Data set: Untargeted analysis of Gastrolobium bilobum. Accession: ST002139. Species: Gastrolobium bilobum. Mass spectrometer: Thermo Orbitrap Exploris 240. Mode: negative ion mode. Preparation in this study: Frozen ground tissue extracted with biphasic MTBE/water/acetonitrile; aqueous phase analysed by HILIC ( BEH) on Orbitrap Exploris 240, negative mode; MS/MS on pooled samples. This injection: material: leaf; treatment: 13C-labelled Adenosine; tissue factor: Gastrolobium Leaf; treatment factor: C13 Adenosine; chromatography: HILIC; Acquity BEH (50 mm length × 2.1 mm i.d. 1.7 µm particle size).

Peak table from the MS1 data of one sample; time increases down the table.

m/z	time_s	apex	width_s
411.8811	202	4.8e4	14
68.9958	202	1.0e5	2
182.9994	202	6.3e4	2
333.9382	202	5.0e4	6
238.8701	202	4.9e4	10
247.9600	202	1.0e5	15
265.9507	202	5.3e4	10
248.9605	203	2.6e5	16
102.9568	203	1.2e5	11
182.9773	203	6.2e4	1
227.0584	203	5.7e4	4
212.9792	203	9.2e4	30
316.9480	203	1.6e5	14
91.0241	203	4.7e4	4
68.9958	203	1.3e5	2
170.8333	203	8.7e4	6
223.9086	203	7.7e4	8
100.9336	204	5.8e5	2
168.8362	204	5.5e4	6
89.0244	204	4.6e5	5
129.9758	204	2.4e5	24
197.9632	204	4.1e5	25
182.9779	204	5.8e4	5
57.9757	204	5.0e4	11
66.0098	205	1.0e5	1
93.0078	205	4.6e5	2
172.8306	205	4.7e4	5
68.9958	205	9.5e4	1
396.8914	205	6.6e4	9
119.9470	206	1.2e5	12
116.9285	206	5.1e5	4
104.9539	206	5.0e4	2
177.9031	206	1.3e5	10
68.9957	207	9.2e4	1
238.9317	207	6.7e4	4
129.9364	207	1.7e5	12
171.9469	207	1.4e5	7
273.8912	207	5.5e4	7
116.9285	207	6.2e5	1
194.9058	208	3.6e5	10
214.8799	208	6.9e4	10
227.0542	208	4.9e4	4
195.9058	208	7.0e4	6
93.0079	208	4.1e5	1
68.9958	208	8.0e4	2
328.9038	209	1.2e5	13
315.8334	209	5.4e4	9
213.8798	209	2.9e5	9
119.9243	209	5.1e4	11
89.0244	210	4.0e5	16
90.9997	210	3.1e5	1
93.0079	210	4.3e5	5
184.9159	210	8.6e4	11
367.9066	210	6.9e4	10
227.0552	210	5.2e4	1
330.8990	210	4.9e4	12
215.8768	211	1.2e5	8
68.9958	211	8.4e4	4
80.0016	211	5.0e4	2
262.9116	211	6.0e4	5
174.8871	211	5.1e4	4
101.9337	211	5.4e5	1
252.9034	211	4.8e4	10
167.8367	212	2.8e5	11
174.9262	212	4.8e4	7
201.9061	212	2.6e5	10
171.8315	212	1.9e5	9
189.8614	212	5.3e4	6
173.8289	212	5.3e4	6
169.8340	212	3.5e5	11
300.9201	212	4.7e4	9
185.9112	212	7.0e4	9
218.8765	213	8.9e4	8
191.8580	213	5.5e4	4
230.9012	213	4.9e4	5
98.9391	213	3.1e5	5
216.8805	213	1.5e5	8
259.8162	213	8.1e4	7
277.9065	213	6.2e4	8
118.9268	213	5.4e4	6
265.8509	214	5.2e4	4
195.8109	214	1.3e5	9
256.8463	214	8.3e4	6
68.9958	214	5.1e4	1
286.8412	214	5.1e4	6
221.9029	214	7.6e4	9
93.0079	215	3.8e5	3
115.9207	215	3.0e5	6
199.8050	215	7.7e4	6
68.0016	216	1.0e5	3
100.9290	216	4.8e4	3
93.0079	217	3.6e5	1
284.8410	217	7.1e4	5
218.8542	218	1.1e5	6
93.0079	219	4.1e5	5
98.9391	219	3.8e5	7
68.9958	219	6.3e4	6
130.9396	219	8.8e4	3
80.0016	220	5.3e4	4
335.7694	220	4.8e4	8
227.0596	222	5.8e4	4
99.9258	222	1.1e5	21
227.0559	223	5.9e4	4
359.8452	223	4.8e4	11
130.9396	224	7.2e4	5
242.8542	225	8.2e4	9
144.9157	225	5.7e4	1
82.9719	225	4.7e4	5
93.0079	226	3.3e5	1
227.0571	226	6.1e4	2
